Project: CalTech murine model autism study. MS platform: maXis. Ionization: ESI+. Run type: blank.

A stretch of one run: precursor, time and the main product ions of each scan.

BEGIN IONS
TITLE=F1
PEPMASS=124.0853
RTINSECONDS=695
84.054 5
124.086 100
END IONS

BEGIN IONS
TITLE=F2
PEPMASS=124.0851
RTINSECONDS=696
78.033 4
80.046 2
115.940 3
115.965 7
124.086 100
END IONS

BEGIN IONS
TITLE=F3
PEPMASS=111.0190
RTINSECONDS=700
78.997 41
83.998 10
88.005 100
89.000 14
91.004 14
94.864 13
96.010 27
97.010 93
97.999 26
100.015 10
106.013 17
109.017 40
END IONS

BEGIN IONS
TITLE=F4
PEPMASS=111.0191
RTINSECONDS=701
76.973 9
78.998 26
79.998 10
83.060 9
88.002 100
89.002 11
97.008 74
98.004 31
100.010 6
105.002 10
106.125 10
107.010 10
END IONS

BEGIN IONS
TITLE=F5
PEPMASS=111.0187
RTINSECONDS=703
78.998 30
88.003 85
88.999 15
93.000 10
97.007 100
100.011 43
106.013 25
107.012 12
109.018 14
END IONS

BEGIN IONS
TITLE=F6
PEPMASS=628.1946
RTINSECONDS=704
207.036 15
223.062 63
224.064 15
225.041 38
266.998 19
281.049 28
282.049 17
285.010 37
297.079 26
299.061 45
355.068 63
356.070 12
357.064 19
359.027 22
371.100 100
372.100 38
373.097 14
445.124 18
END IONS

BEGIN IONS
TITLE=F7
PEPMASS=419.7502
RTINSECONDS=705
86.097 48
95.084 73
97.103 28
124.998 100
163.015 33
180.995 30
181.023 32
184.071 42
199.008 29
211.023 30
217.051 30
263.053 38
264.059 36
315.130 26
357.690 31
361.156 40
362.169 26
379.199 26
END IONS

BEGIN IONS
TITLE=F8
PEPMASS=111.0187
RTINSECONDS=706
78.999 13
79.996 18
88.002 59
91.003 12
93.001 25
97.008 100
100.014 61
106.015 38
END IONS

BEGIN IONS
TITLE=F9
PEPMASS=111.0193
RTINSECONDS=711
78.998 23
79.997 15
83.995 13
88.003 100
97.009 67
97.999 9
100.012 18
106.012 9
109.017 18
END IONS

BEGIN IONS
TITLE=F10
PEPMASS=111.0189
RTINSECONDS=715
78.999 14
88.005 75
97.008 100
97.998 19
100.011 37
107.011 17
109.018 32
END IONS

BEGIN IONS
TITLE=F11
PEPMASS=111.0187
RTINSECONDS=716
78.997 32
88.002 100
89.000 17
97.009 71
97.989 13
100.013 95
106.011 41
109.016 37
END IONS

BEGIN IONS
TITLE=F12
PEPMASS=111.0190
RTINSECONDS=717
78.998 34
83.996 18
87.985 18
88.002 62
89.002 17
93.000 29
97.008 100
100.010 34
111.019 47
END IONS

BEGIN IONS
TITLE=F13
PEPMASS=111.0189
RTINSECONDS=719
78.996 32
84.993 16
88.001 78
97.008 100
98.006 15
100.013 19
102.955 17
106.011 35
107.010 18
END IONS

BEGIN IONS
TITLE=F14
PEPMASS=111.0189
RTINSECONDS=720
78.998 21
88.003 77
89.000 17
92.100 5
97.009 100
97.995 11
109.016 15
END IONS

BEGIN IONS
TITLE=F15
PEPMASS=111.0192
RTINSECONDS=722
78.999 15
79.932 29
83.998 16
88.005 42
89.001 18
97.008 100
98.006 49
100.013 63
101.010 22
106.012 33
END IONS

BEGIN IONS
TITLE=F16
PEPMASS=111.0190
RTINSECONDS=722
78.998 51
88.003 100
89.001 16
92.983 19
97.008 49
98.006 18
100.013 14
101.008 18
106.018 18
108.943 9
109.015 38
END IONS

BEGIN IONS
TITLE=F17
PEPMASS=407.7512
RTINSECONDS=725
86.095 77
150.982 61
159.008 49
163.016 70
169.014 74
184.983 69
205.005 53
212.102 46
214.808 67
239.068 49
267.122 47
326.164 63
330.172 86
337.166 97
338.160 64
387.150 73
388.249 50
407.756 100
END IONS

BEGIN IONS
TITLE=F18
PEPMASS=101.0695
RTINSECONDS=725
89.003 9
98.006 12
101.069 100
END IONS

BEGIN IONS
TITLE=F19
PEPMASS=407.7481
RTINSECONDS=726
86.096 41
102.089 21
147.115 22
169.001 23
174.992 30
176.990 26
184.070 41
185.008 36
187.002 35
225.041 32
281.317 26
308.152 26
313.174 24
337.166 100
349.186 21
357.182 37
374.209 22
407.751 53
END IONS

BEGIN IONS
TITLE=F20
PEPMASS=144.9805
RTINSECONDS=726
85.037 12
117.976 15
121.965 45
123.963 6
131.960 51
135.977 5
144.980 100
END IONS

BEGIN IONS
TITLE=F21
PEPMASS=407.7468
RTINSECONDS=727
98.986 30
151.142 29
154.998 61
169.004 48
169.029 29
170.990 48
177.047 30
182.992 28
184.072 70
189.004 62
201.020 32
240.026 29
297.134 29
334.167 76
337.169 77
339.174 100
340.181 47
407.751 98
END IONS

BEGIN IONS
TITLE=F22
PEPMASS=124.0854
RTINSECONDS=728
115.964 3
116.965 2
124.085 100
END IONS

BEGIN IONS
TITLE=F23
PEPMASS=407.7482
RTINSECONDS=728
86.096 21
124.999 31
155.041 18
174.997 14
181.024 15
183.030 14
184.074 44
189.002 22
191.005 17
198.999 18
209.936 14
239.058 18
289.126 18
334.174 23
337.166 100
338.164 17
340.168 26
406.236 17
END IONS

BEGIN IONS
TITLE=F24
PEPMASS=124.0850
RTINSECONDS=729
83.059 4
84.040 2
115.960 2
124.085 100
END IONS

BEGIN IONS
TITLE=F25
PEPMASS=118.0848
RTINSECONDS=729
76.914 8
94.945 6
116.089 8
118.085 100
END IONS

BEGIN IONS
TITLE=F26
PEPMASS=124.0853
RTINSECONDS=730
80.050 3
83.056 2
116.971 2
124.085 100
END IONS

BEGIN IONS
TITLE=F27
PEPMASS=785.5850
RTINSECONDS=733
86.095 2
124.998 3
146.981 12
184.072 100
185.076 5
576.506 2
577.512 2
598.490 4
599.496 5
722.484 4
723.488 5
724.492 2
781.555 18
782.565 34
783.570 11
785.588 4
END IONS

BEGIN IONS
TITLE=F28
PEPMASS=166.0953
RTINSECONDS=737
84.958 12
121.080 10
124.086 31
125.060 14
125.086 11
129.093 9
166.099 100
END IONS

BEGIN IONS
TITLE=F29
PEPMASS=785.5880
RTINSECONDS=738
124.999 3
146.980 6
184.072 100
185.075 5
598.485 3
599.498 3
723.490 2
781.556 16
782.562 31
783.572 12
785.589 21
END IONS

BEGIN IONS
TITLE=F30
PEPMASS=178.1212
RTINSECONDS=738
98.928 15
149.072 11
153.932 9
154.936 9
159.095 8
178.119 100
END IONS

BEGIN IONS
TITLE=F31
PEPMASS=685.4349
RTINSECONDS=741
87.041 3
145.087 2
184.072 2
229.149 3
241.081 2
267.084 2
291.080 1
295.102 2
319.212 2
341.001 2
353.203 2
441.223 2
461.299 2
476.312 2
510.205 2
609.404 2
665.464 2
685.436 100
END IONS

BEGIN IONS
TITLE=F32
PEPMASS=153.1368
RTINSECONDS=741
111.091 10
153.137 100
END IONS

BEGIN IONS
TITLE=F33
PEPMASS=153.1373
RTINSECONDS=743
115.962 5
134.055 11
153.137 100
END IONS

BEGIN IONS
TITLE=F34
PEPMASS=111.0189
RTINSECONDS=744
78.932 11
78.999 32
83.991 7
88.003 100
97.009 20
98.003 15
100.010 22
106.015 10
109.014 10
END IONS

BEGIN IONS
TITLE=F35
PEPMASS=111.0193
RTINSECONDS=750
78.998 29
88.000 14
89.000 16
92.997 21
97.007 100
97.998 19
100.011 48
106.013 38
END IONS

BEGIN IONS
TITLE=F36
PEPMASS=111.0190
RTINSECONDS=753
78.997 45
87.990 43
88.002 78
88.065 11
97.010 100
106.016 31
END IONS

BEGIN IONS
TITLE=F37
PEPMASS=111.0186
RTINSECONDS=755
78.997 31
88.004 100
97.008 90
100.013 17
106.014 14
END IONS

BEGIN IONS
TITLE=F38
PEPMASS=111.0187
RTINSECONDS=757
75.948 39
83.996 42
88.002 33
89.002 46
97.007 100
98.007 50
101.011 21
106.007 33
109.020 53
END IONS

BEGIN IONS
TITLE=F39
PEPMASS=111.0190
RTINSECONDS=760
78.999 19
83.043 8
88.004 100
89.006 18
91.007 23
97.009 99
97.997 8
99.885 13
100.009 8
106.014 34
107.982 5
END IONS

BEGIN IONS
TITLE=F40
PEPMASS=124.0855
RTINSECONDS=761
83.058 1
115.962 1
124.086 100
END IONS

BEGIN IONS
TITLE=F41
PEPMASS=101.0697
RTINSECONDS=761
76.930 1
83.046 3
89.002 15
90.001 3
97.009 3
98.006 11
101.070 100
END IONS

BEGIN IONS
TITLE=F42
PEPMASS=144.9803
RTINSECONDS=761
85.038 8
116.965 12
117.981 8
119.973 9
121.964 100
123.963 8
131.961 64
132.954 6
144.980 90
END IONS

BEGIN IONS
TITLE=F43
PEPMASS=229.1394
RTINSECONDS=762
119.975 10
130.091 12
142.002 7
142.987 12
173.076 11
173.135 11
181.982 8
182.886 7
211.122 18
212.082 8
229.138 100
END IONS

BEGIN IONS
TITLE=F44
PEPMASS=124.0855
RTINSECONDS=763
82.945 1
83.060 2
94.002 1
98.962 1
115.964 1
124.085 100
END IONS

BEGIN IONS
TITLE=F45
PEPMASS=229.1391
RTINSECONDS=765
84.076 9
101.071 15
119.963 10
130.085 10
145.955 17
188.905 8
189.112 9
211.123 5
229.139 100
END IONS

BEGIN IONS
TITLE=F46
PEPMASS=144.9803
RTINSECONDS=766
85.038 6
104.949 4
116.968 6
121.965 100
131.960 29
144.979 76
END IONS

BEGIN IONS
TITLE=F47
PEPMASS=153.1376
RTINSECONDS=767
151.937 5
152.081 21
152.113 9
153.115 12
153.139 100
END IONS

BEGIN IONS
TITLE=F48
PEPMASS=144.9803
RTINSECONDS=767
104.042 13
121.964 100
122.967 6
129.964 8
131.962 68
132.956 7
144.982 60
END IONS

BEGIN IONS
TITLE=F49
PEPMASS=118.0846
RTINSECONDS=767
76.931 5
118.084 100
END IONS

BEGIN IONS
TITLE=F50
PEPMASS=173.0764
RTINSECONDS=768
87.041 13
130.059 20
173.077 100
END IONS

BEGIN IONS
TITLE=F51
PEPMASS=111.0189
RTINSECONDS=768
78.997 14
87.005 20
88.003 54
89.002 21
93.000 14
97.007 100
98.001 28
100.014 64
105.911 7
109.017 52
END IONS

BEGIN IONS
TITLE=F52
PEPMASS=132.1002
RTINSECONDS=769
74.936 14
86.085 13
88.004 42
88.997 24
97.999 18
102.941 15
111.019 100
112.017 20
120.022 41
120.959 9
121.963 48
124.972 18
132.103 41
END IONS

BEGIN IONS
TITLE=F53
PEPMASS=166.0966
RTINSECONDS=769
115.959 5
124.087 36
133.084 9
148.087 22
149.070 9
166.095 100
END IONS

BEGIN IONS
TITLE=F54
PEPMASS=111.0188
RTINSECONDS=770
79.000 35
79.994 14
83.996 30
88.002 100
89.002 14
92.999 11
97.008 78
98.000 52
98.998 11
99.900 13
100.013 55
106.013 36
109.017 30
END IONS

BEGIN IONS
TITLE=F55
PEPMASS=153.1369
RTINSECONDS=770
98.058 6
110.074 4
111.091 5
116.968 7
124.082 5
153.137 100
END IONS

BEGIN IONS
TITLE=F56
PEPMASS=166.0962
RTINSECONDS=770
82.945 7
83.060 7
124.088 28
125.069 17
141.973 8
145.071 7
151.094 6
166.096 100
END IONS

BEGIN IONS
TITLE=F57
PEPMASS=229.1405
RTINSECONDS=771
129.974 12
141.979 9
142.984 6
145.955 9
147.953 10
162.049 7
163.967 13
170.073 6
181.981 8
182.897 7
186.976 11
229.137 100
END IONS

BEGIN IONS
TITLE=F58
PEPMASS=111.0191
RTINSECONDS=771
78.998 61
83.994 17
88.003 73
97.008 100
97.995 19
100.009 31
106.011 44
109.015 12
END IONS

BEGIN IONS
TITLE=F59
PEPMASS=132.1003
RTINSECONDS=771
78.998 32
83.997 16
85.044 10
86.043 7
86.097 38
91.007 21
91.937 6
97.008 34
100.011 15
109.017 14
110.949 15
111.014 14
112.018 24
115.962 31
120.028 18
121.964 100
END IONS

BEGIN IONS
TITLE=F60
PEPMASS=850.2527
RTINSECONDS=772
207.030 18
223.059 30
266.999 19
281.051 34
285.009 15
299.060 40
355.070 74
356.071 19
357.065 15
359.026 22
371.101 100
372.097 38
373.101 20
429.082 29
445.111 26
446.132 15
807.991 33
850.244 22
END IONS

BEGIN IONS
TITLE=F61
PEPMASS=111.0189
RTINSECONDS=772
78.995 7
83.053 8
83.995 9
88.003 100
88.998 10
91.002 21
93.001 21
97.011 31
98.006 9
100.011 23
106.013 29
109.018 21
111.017 7
END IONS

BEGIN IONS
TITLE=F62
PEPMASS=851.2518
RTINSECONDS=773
184.073 25
266.993 14
285.008 20
299.061 45
341.009 15
355.069 100
356.071 34
357.069 22
359.025 14
371.099 77
372.102 30
373.100 26
429.088 26
445.120 93
446.125 26
780.542 13
807.995 64
851.249 23
END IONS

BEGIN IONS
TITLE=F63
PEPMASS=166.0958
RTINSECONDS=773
83.047 17
123.093 9
124.086 56
125.066 12
125.085 7
166.096 100
END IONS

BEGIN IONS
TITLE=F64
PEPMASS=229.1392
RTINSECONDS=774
80.942 3
119.973 5
120.973 8
122.106 6
145.956 7
148.090 9
150.065 7
151.083 8
163.966 8
189.112 8
190.096 7
201.992 4
211.099 5
229.138 100
END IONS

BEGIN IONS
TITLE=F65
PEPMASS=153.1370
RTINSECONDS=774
109.012 2
136.051 4
153.140 100
END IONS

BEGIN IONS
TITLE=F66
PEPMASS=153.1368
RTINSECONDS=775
98.060 12
111.090 9
136.083 7
153.138 100
END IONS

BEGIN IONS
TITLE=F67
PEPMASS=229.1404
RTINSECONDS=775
119.970 4
130.038 6
130.083 8
145.950 9
146.954 5
149.068 9
160.083 6
168.842 14
171.061 7
181.979 9
184.890 11
186.975 8
187.050 8
187.989 7
188.902 7
189.113 8
211.128 12
229.141 100
END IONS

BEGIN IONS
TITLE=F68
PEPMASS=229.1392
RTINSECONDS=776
118.978 8
119.975 7
145.953 8
164.967 6
174.112 6
183.970 3
184.889 5
185.027 4
186.988 8
211.121 3
213.141 4
229.140 100
END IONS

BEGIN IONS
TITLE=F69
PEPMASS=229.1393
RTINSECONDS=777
120.970 5
128.960 5
129.970 8
138.053 6
145.952 6
148.083 5
154.045 5
163.122 5
165.961 5
170.093 6
181.973 12
186.976 5
189.108 4
193.122 7
201.111 4
211.127 13
229.140 100
END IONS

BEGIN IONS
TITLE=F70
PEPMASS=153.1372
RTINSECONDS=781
109.071 5
153.137 100
END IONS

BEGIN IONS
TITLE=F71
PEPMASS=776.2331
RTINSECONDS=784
146.978 13
184.071 100
223.061 14
281.049 16
285.006 17
297.081 14
299.066 19
355.066 51
356.071 13
359.027 14
371.100 38
372.100 25
385.272 41
386.274 13
445.113 14
597.488 18
772.586 21
776.233 14
END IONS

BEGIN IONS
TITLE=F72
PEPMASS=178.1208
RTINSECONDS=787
91.054 13
119.044 14
120.054 5
135.913 4
175.839 7
178.121 100
END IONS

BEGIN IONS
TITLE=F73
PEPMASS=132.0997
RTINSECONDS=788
86.096 67
88.003 15
99.113 6
100.005 16
111.021 100
112.022 16
115.959 8
116.969 5
120.025 13
121.965 16
123.968 9
124.942 8
127.932 11
132.101 26
END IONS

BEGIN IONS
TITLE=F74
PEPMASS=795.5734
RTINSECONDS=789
146.981 32
164.009 13
184.070 93
185.075 22
606.547 14
611.494 19
612.508 16
650.530 15
651.529 23
653.548 100
654.559 26
655.552 14
735.487 27
736.500 16
748.497 17
791.534 41
792.543 48
795.576 84
END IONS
